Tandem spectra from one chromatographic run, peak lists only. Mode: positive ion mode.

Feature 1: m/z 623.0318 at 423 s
125.9927|53
289.9413|82
290.9264|52
329.9577|57
331.9550|128
351.9583|89
353.9547|59
393.9709|241
413.9771|195
415.9717|156
455.9874|228
457.9839|89
475.9934|196
477.9894|419
540.0068|1000
541.0071|107
558.0179|355
623.0332|927

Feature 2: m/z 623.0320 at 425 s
269.9389|53
289.9433|80
331.9536|133
333.9487|59
351.9602|100
353.9547|53
393.9695|276
413.9789|148
415.9722|155
455.9847|206
457.9820|70
475.9919|258
477.9891|439
478.9904|65
540.0064|1000
541.0085|122
558.0172|380
623.0322|911

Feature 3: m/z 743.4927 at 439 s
129.0553|52
132.9840|37
159.9584|38
164.1490|51
186.9444|39
196.0556|42
270.1091|44
308.2715|37
309.2831|70
356.1628|45
384.7791|42
743.4934|1000

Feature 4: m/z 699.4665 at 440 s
132.9857|12
209.0854|16
223.0626|14
225.0462|11
307.2630|17
308.2631|13
310.2655|12
313.2798|13
367.1330|12
388.2340|14
430.8263|11
432.3356|11
465.8132|12
533.2937|11
699.4627|1000

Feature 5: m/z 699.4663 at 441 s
123.0431|82
153.1278|44
164.9295|51
179.1149|39
182.0760|44
183.0335|47
206.8866|47
237.0701|52
277.0995|48
303.1189|42
309.2657|41
310.3042|54
395.3185|40
399.2770|47
419.2412|58
537.8526|43
697.4468|54
699.4671|1000

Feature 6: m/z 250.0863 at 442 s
116.0007|67
162.1021|66
165.0705|83
169.0687|81
176.0625|141
176.9824|68
177.0665|92
178.0852|83
179.0753|89
182.0905|80
191.1009|66
193.1239|73
203.0745|290
204.0798|1000
205.0803|164
222.0912|97
232.0788|426
233.0754|84

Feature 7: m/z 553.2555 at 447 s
178.0882|37
184.9585|34
236.0920|37
244.9831|30
289.1360|33
306.1773|36
312.0027|32
370.7084|37
402.9714|35
410.1742|31
419.1810|239
420.1789|77
449.9168|30
462.0708|32
480.9377|34
550.6245|49
553.2553|1000

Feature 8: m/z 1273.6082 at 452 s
337.0248|64
393.0860|150
525.1798|216
526.1818|62
581.2422|1000
582.2461|323
583.2495|67
637.3049|737
638.3085|268
639.3116|57

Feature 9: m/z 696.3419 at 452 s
147.1180|50
239.0474|40
337.0235|157
393.0858|185
394.0903|42
469.1212|30
525.1802|253
526.1841|78
581.2422|1000
582.2449|256
583.2481|71
637.3060|464
638.3094|155
639.3157|30
659.2875|772
660.2922|33

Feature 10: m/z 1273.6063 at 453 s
239.0490|62
337.0217|106
393.0866|238
394.0960|48
469.1157|46
525.1781|443
526.1841|102
581.2429|1000
582.1904|35
582.2442|430
583.2506|55
637.2144|37
637.3008|568
638.3065|211
639.3156|46
659.2946|46

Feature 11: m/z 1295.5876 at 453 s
399.2801|33
581.2399|68
637.2902|130
638.2924|45
659.2876|1000
660.2081|41
660.2898|458
661.2799|64
700.3080|46
820.1378|31

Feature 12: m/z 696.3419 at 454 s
151.8595|49
189.1687|54
295.0881|48
337.0262|187
355.0428|51
393.0857|223
394.3055|46
469.1309|59
525.1760|289
526.1896|105
527.2004|51
581.2422|999
582.2521|299
583.2434|80
637.2477|110
637.3080|367
638.3091|270
659.2847|1000

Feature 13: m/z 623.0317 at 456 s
287.9503|61
289.9428|70
331.9534|134
333.9520|52
351.9613|117
391.9711|45
393.9710|262
413.9760|153
415.9711|130
455.9861|195
457.9792|84
475.9914|243
477.9891|417
478.9877|53
540.0056|1000
541.0087|105
558.0186|326
623.0318|843

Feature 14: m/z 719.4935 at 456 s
159.1202|38
215.1746|41
260.1723|37
400.0619|45
531.2699|33
659.2446|62
659.2914|89
717.2408|37
719.4926|1000

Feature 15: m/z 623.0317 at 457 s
269.9377|51
287.9466|64
289.9448|92
291.9390|56
331.9526|134
351.9577|102
393.9694|267
413.9746|206
415.9709|176
455.9862|194
457.9810|58
475.9939|247
477.9882|416
478.9893|65
540.0050|1000
541.0088|136
558.0156|376
623.0317|905

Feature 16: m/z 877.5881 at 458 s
133.0891|33
163.0357|39
206.9424|32
215.9709|30
286.1969|29
299.0804|28
309.0837|30
309.2865|29
310.2870|91
339.1877|32
358.0131|37
390.2237|29
422.7387|30
467.3339|34
487.2655|30
538.2162|38
562.1586|31
877.5859|1000

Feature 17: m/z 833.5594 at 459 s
162.9757|7
222.9308|8
243.1315|7
244.1041|6
293.1790|7
309.2793|36
310.2878|35
338.9889|8
354.3088|7
438.1833|6
448.3622|7
463.2672|7
533.3496|8
547.3225|7
833.5618|1000

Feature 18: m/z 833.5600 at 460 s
122.1000|13
193.0896|13
213.1115|11
221.1106|12
223.0943|14
231.0642|11
309.2782|46
310.2840|57
311.2825|20
387.7455|12
452.0224|12
658.1250|12
732.9991|13
829.5457|17
833.5612|1000

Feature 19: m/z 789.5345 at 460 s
109.1044|7
309.2775|44
310.2825|39
311.2878|11
789.5339|1000

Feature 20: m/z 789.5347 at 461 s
133.0931|16
182.8991|9
235.2023|10
237.1131|9
240.0400|9
247.9731|11
263.0853|11
271.1125|10
309.2721|18
310.2840|61
324.9239|9
337.9457|11
346.7812|10
349.7884|12
538.4767|9
603.3307|10
787.5875|9
789.5331|1000

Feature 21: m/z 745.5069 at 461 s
309.2741|14
310.2823|19
311.2830|10
745.5078|1000

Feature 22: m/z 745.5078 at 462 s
137.0616|6
194.9999|10
197.0798|6
309.2790|31
310.2843|36
343.2268|6
449.8934|5
551.5021|9
597.3752|6
743.4832|5
745.5078|1000

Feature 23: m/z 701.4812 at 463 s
309.2763|16
310.2808|20
311.2892|7
701.4808|1000

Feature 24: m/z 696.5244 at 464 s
113.0622|34
121.1050|38
125.1336|30
152.1017|32
190.9080|31
216.8426|33
242.8505|33
309.2749|1000
310.2796|139
311.2853|75
349.2644|32
352.3032|31
386.7733|36
494.8371|31
581.2387|53
659.2800|105
659.3253|39

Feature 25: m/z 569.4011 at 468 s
184.9022|60
189.0482|123
275.7758|66
287.1467|69
288.1548|49
311.3144|62
312.3169|49
313.2813|55
328.1560|61
361.9934|53
405.9823|49
511.0594|54
567.2521|49
567.4394|47
569.4030|1000

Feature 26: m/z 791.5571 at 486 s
178.1181|52
179.0673|53
185.0036|68
197.0717|67
205.0596|64
259.1647|57
282.8199|57
300.8018|61
307.1164|55
355.3216|51
364.1370|61
393.2671|72
460.3302|51
789.5363|86
791.5503|1000

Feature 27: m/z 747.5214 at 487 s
124.0892|46
177.1624|82
178.9864|53
184.8870|94
185.8902|63
195.0006|229
221.0806|65
237.1134|47
239.2391|51
311.2938|67
313.2810|60
317.0739|49
448.6986|46
463.3835|46
567.3126|47
744.4872|48
745.5093|117
747.5214|1000

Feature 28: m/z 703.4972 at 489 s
115.0810|31
168.0580|26
198.0070|24
199.0204|29
211.1071|26
227.0928|25
233.0387|27
242.8444|28
285.1313|24
311.3029|29
312.3012|28
313.2948|39
317.8322|25
349.2556|23
557.2776|23
669.3456|23
701.4834|95
703.4937|1000

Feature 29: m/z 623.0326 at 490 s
269.9339|46
289.9415|69
291.9368|58
331.9522|140
333.9467|58
351.9604|114
373.9666|48
393.9691|258
413.9746|184
415.9730|137
455.9861|229
457.9792|55
475.9922|242
477.9893|399
540.0063|1000
541.0064|141
558.0179|301
623.0327|794

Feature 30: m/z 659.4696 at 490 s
110.1050|25
205.1512|25
213.1079|30
237.1085|34
237.1921|36
267.1322|30
280.2413|25
312.3073|32
341.1601|38
351.2438|32
429.2195|25
546.1513|28
657.4560|90
659.4712|1000

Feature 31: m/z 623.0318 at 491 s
269.9375|60
289.9431|93
291.9395|55
331.9535|118
351.9594|98
353.9565|71
393.9715|247
413.9762|144
415.9710|161
455.9873|224
457.9826|89
475.9937|216
477.9888|408
478.9897|55
540.0060|1000
541.0071|109
558.0153|348
623.0330|838

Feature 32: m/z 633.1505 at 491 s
223.0657|65
224.0704|91
225.0597|113
226.0507|67
228.0383|61
285.0113|57
299.0684|136
301.0629|57
303.0163|57
309.2721|57
355.0664|52
356.0659|93
357.0560|84
357.0722|86
358.0753|79
360.0237|59
431.0922|95
633.1483|1000

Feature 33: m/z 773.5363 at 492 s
110.0675|24
124.0850|32
140.0686|33
156.0765|31
177.1349|29
181.0842|38
190.9065|26
249.0767|24
337.1648|25
354.1424|41
357.2105|30
405.8171|26
431.3259|28
447.8756|25
516.9542|24
579.5333|24
579.5646|24
773.5437|1000

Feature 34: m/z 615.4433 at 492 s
167.0551|98
184.8935|53
223.0687|85
225.0442|78
285.0057|81
286.0078|142
287.0068|148
288.0071|66
299.0527|59
312.3229|96
329.2495|115
355.0849|91
356.0737|201
357.0766|269
361.0081|62
613.3563|53
613.4318|206
615.4441|1000

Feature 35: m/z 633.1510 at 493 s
223.0620|132
225.0556|88
226.0429|89
227.0459|124
285.0082|126
286.0038|96
287.0114|148
299.0646|72
300.0514|78
301.0520|233
303.0360|57
355.0654|127
357.0657|241
358.0719|98
361.0263|94
372.1042|91
373.1064|60
633.1505|1000

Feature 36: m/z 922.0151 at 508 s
104.1115|35
115.0746|38
167.0289|46
190.8988|58
203.8643|41
221.2267|35
271.8722|36
284.8148|65
288.8086|40
299.1259|41
301.9655|37
323.1560|39
348.7884|37
352.8078|42
423.4132|35
441.1633|37
619.5443|36
922.0098|1000

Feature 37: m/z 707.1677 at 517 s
167.0545|42
223.0656|80
224.0643|47
227.0412|45
281.0524|40
285.0046|45
287.0086|58
299.0582|75
300.0594|38
301.0611|61
355.0686|76
356.0681|56
357.0681|126
359.0294|68
360.0273|42
361.0293|42
373.0972|64
707.1682|1000

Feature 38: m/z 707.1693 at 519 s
167.0580|59
223.0656|56
225.0613|112
285.0097|44
286.0083|54
287.0053|48
299.0589|110
300.0616|106
301.0616|101
302.0607|41
355.0669|98
356.0685|96
357.0695|129
358.0688|43
359.0270|64
360.0317|61
361.0257|90
707.1707|1000

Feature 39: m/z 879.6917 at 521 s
150.0919|37
197.0751|38
198.8655|40
209.0862|42
227.1240|47
239.1230|44
242.8477|41
259.1685|45
282.0876|39
285.1594|40
295.1258|36
302.1417|39
309.2931|37
310.2861|79
311.2809|73
372.1931|39
621.5190|36
879.6848|1000

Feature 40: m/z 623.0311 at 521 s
289.9433|70
329.9526|55
331.9543|134
333.9504|56
351.9584|122
353.9559|75
393.9707|279
413.9767|178
415.9726|140
455.9876|217
457.9821|61
475.9928|268
477.9889|424
540.0056|1000
541.0076|91
558.0157|341
559.0209|52
623.0310|786

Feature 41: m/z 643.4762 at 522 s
100.0885|53
153.0548|44
163.1111|81
173.0954|56
192.0454|41
194.9915|52
233.0387|41
281.1299|41
292.1763|45
313.1252|45
314.1352|41
326.7733|41
640.4096|48
643.4765|1000

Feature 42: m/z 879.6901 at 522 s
166.0849|40
177.0977|39
181.0775|48
189.1669|36
211.1199|52
225.0742|36
233.1722|34
279.1237|42
283.2457|36
283.2714|53
309.2739|51
313.3069|45
337.1623|46
339.1311|35
457.2890|42
619.5315|55
875.4551|40
879.6893|1000

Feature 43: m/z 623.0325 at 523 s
125.9920|50
289.9447|60
290.9297|57
331.9550|111
333.9481|49
351.9614|78
393.9702|198
413.9759|132
415.9731|158
455.9874|172
457.9832|68
475.9922|250
477.9891|402
478.9882|52
540.0062|1000
541.0038|115
558.0172|320
623.0333|909

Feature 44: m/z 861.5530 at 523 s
149.0606|131
163.1119|87
219.1756|165
267.1255|104
415.1759|1000
416.1789|135
417.1841|61
471.2378|793
472.2468|136
473.2454|88
527.2990|544
528.2957|189
563.2308|147
583.3659|90
619.2892|139
619.5305|61
675.3488|151
731.4324|78

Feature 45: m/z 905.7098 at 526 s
133.0991|34
164.9200|35
207.0217|37
223.1612|41
225.0739|68
269.1390|58
285.8200|36
287.8080|34
309.2761|74
310.2882|34
337.3245|61
338.3225|40
352.8121|41
367.0358|34
481.2869|36
761.9528|39
785.2847|36
905.7078|1000

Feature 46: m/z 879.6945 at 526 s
164.0863|59
191.0674|82
211.1032|59
221.0722|79
224.0645|55
225.1110|49
283.1190|48
285.1292|53
295.1505|53
309.2452|51
309.2868|50
335.1327|53
362.7826|52
423.3324|53
464.3520|48
714.0925|50
830.3937|51
879.6882|1000

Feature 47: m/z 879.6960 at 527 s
154.0853|70
237.1176|54
239.0488|63
244.8457|53
251.1025|66
273.2066|55
309.2762|109
318.0889|65
337.3078|158
372.2511|59
406.7504|65
415.2040|54
442.2856|78
488.6648|56
523.2051|60
591.2475|54
822.5107|61
879.6915|1000

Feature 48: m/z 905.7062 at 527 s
99.0497|53
111.0596|53
145.0517|43
190.9041|95
209.0762|41
239.1238|42
239.2398|44
284.8158|55
305.0986|53
308.8548|48
309.2689|46
351.2533|51
360.3343|57
371.1691|46
531.1201|41
587.5584|47
589.2416|43
905.7072|1000

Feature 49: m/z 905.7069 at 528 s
131.1087|38
170.9585|47
178.8998|42
179.9068|36
183.0169|42
184.8971|46
211.0596|41
229.0865|48
242.8481|39
284.8290|42
307.1738|55
308.0623|45
309.2778|54
310.2799|48
337.3067|75
458.7284|42
584.0204|42
905.7142|1000

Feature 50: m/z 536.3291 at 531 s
147.1184|55
252.9774|31
253.0430|977
254.0470|73
271.0564|55
282.2780|137
283.2807|30
309.1055|1000
310.1086|154
327.1157|89
365.1667|850
366.1686|151
367.1703|34
421.2287|50
422.2379|31
499.2725|60

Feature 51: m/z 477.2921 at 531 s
147.1170|114
253.0426|1000
254.0464|116
271.0504|81
309.0687|38
309.1041|446
310.1111|104
327.1176|37
365.1647|210
366.1650|32

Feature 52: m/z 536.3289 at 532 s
147.1172|64
195.0223|55
253.0427|1000
254.0443|151
255.0446|42
271.0516|81
282.2760|204
283.2817|40
299.3057|51
309.1049|999
310.1053|156
327.1138|64
328.1204|38
365.1654|767
366.1689|197
421.2339|125

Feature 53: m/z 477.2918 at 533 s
95.0894|48
105.0725|39
147.1181|113
166.9231|48
251.0485|78
253.0423|1000
254.0443|180
255.0553|55
271.0520|64
309.1062|612
310.1191|108
311.1537|44
327.1251|58
363.1786|38
365.1693|202
366.1671|64
419.1345|39
450.4258|39

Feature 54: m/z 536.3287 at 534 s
149.1328|80
253.0427|913
254.0511|81
271.0474|78
282.2796|491
283.2818|120
284.2848|64
299.3054|151
309.1046|1000
310.1054|188
327.1222|59
336.8035|65
364.1779|60
365.1186|77
365.1645|631
366.1718|179
421.2278|72
497.2780|61

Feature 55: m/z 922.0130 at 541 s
139.0755|67
147.0579|55
183.1374|61
190.9035|57
226.0715|61
237.1076|65
266.8267|57
297.2388|91
322.2520|112
337.3087|58
369.1834|72
393.2717|56
402.1438|64
547.6712|55
583.1768|68
603.1424|57
782.2046|104
922.0128|1000

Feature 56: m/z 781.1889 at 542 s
167.0566|77
223.0627|123
224.0660|101
225.0473|52
285.0078|93
286.0125|51
299.0622|151
300.0662|96
301.0561|52
355.0684|159
356.0699|173
357.0688|168
359.0268|99
360.0276|72
371.1060|58
373.0927|89
431.0897|61
781.1895|1000

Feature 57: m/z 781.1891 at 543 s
109.1063|72
167.0571|134
223.0629|90
225.0587|123
226.0374|89
299.0659|138
300.0660|86
342.0253|68
355.0712|289
356.0692|162
357.0677|156
359.0305|159
361.0269|189
362.0269|91
373.0863|89
430.0812|79
765.3513|81
781.1876|1000

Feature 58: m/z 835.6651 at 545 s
168.1324|62
173.0785|52
240.0192|46
281.0423|48
295.2302|47
305.0566|46
308.1381|64
310.2870|54
311.2970|52
320.9642|50
326.9949|47
333.2015|54
342.7719|54
407.0800|53
427.1505|56
553.4488|54
669.3824|55
835.6663|1000

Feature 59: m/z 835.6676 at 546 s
149.1310|49
152.1152|53
168.0566|63
223.0719|73
223.0935|51
226.8725|65
284.8134|49
339.1534|53
355.0695|174
357.1147|58
359.0285|97
360.2265|52
418.9970|67
499.2380|49
505.3939|50
656.9832|49
831.6586|62
835.6678|1000

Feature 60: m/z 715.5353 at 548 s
109.0765|50
111.0577|68
156.0524|61
185.0810|53
209.0694|50
228.1237|54
237.1510|62
240.2508|52
309.1602|59
341.0086|53
368.3568|90
369.1847|52
498.1946|52
500.2554|61
626.5071|51
670.4117|51
702.3849|71
715.5319|1000

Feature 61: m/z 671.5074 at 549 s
96.0572|41
182.8927|62
197.0782|48
209.0965|51
220.1023|41
251.0471|146
252.0419|51
255.0696|56
283.1177|43
283.2569|69
287.1996|50
308.1432|46
311.2906|59
327.1609|53
360.0278|63
377.1921|92
449.7611|50
671.5082|1000

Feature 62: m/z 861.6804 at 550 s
124.1143|53
161.0757|38
175.1145|40
183.0603|45
184.8833|44
190.8972|115
240.0075|40
259.0855|55
261.0663|39
275.1115|46
330.9461|39
349.1586|44
365.1729|48
388.2433|50
447.0290|42
452.9926|43
494.9464|40
861.6805|1000

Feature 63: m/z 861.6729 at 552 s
190.8959|121
214.9824|51
219.0928|52
267.1081|51
274.0947|51
310.2829|72
337.3132|76
349.1026|56
351.1360|67
449.1997|62
461.0801|51
469.1127|52
514.4121|52
591.4957|51
619.4437|58
635.2902|52
697.5646|51
861.6710|1000

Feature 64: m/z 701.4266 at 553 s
125.0988|62
147.0813|61
191.1881|60
209.1208|60
225.0373|82
251.0786|57
267.1228|105
279.1505|62
285.0049|89
300.0642|69
355.0641|91
371.0982|66
395.1942|58
406.2589|61
429.0927|84
479.4337|64
613.5546|65
701.4307|1000

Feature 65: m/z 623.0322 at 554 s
247.9348|53
289.9428|86
329.9579|58
331.9510|103
351.9616|128
353.9554|66
393.9690|258
413.9749|131
415.9719|131
455.9893|218
457.9836|58
475.9927|198
477.9871|420
478.9890|54
540.0055|1000
541.0053|119
558.0161|337
623.0313|815

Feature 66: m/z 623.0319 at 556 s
287.9460|77
289.9445|96
290.9301|59
329.9560|61
331.9549|190
351.9591|95
353.9533|63
393.9689|296
413.9752|190
415.9715|184
455.9862|233
457.9852|64
475.9950|233
477.9900|463
540.0045|1000
541.0107|120
558.0163|390
623.0325|882

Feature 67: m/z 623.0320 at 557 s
125.9943|59
269.9366|60
289.9425|77
290.9283|72
311.9497|59
331.9521|124
351.9577|81
393.9702|267
413.9780|182
415.9712|152
455.9856|211
457.9820|71
475.9922|256
477.9884|474
540.0052|1000
541.0074|141
558.0159|342
623.0327|761

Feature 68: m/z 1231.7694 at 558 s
203.0847|82
203.1095|91
217.1070|103
217.1572|96
259.1694|1000
260.1676|316
347.1694|89
427.2418|87
703.4161|98
937.5359|174
993.6085|99
994.6293|85
1156.7125|129
1198.7584|457
1199.6884|102
1199.7792|406
1200.7965|144
1231.7710|183

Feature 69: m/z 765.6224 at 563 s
197.0407|54
207.1080|53
237.0073|52
261.0114|75
275.1780|67
283.2524|57
295.8605|52
297.1179|52
309.2848|87
345.0012|80
389.3015|70
407.2336|52
417.1254|58
425.1121|52
426.1740|53
719.5203|54
720.5114|52
765.6166|1000

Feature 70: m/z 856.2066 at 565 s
167.0563|117
286.0138|171
287.0104|82
299.0609|215
300.0636|105
301.0602|265
355.0674|222
356.0705|153
357.0665|236
358.0658|109
359.0241|146
359.0745|75
360.0345|77
361.0236|95
372.1031|82
373.0989|120
432.0876|87
856.2073|1000

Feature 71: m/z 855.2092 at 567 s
223.0642|163
225.0486|128
285.0091|140
299.0609|308
300.0615|168
301.0629|135
355.0674|460
356.0732|235
357.0702|341
358.0706|181
359.0268|226
359.0730|108
361.0242|206
362.0298|87
373.0992|167
430.0814|102
431.0820|93
855.2054|1000

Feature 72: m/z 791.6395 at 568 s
95.0891|60
130.0943|71
139.0170|54
147.1087|61
165.0579|50
171.9807|57
190.9032|88
237.1110|71
239.0981|51
255.1190|57
279.2566|55
313.2795|67
379.2064|59
397.3196|53
437.4034|51
463.2635|51
789.5353|111
791.6416|1000

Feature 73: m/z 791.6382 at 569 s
144.9863|65
150.0265|65
166.1015|52
177.0776|52
190.0522|105
190.8958|63
191.1389|52
195.0993|64
235.1089|53
271.1208|59
319.0531|57
331.8646|80
355.9510|59
356.1253|52
626.2463|53
759.5345|53
789.5986|102
791.6320|1000

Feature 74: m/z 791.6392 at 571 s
137.0541|71
138.0647|66
171.0632|63
190.9028|128
194.0518|59
195.1385|70
203.0874|60
270.0963|61
302.0614|65
305.1535|63
367.2206|69
449.1337|59
471.7990|62
533.2589|57
706.5131|62
789.5007|73
789.5381|77
791.6395|1000

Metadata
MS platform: maXis
Study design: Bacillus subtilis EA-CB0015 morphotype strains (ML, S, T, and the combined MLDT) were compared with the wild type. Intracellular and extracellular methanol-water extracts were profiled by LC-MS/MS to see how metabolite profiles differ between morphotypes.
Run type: blank
Dataset: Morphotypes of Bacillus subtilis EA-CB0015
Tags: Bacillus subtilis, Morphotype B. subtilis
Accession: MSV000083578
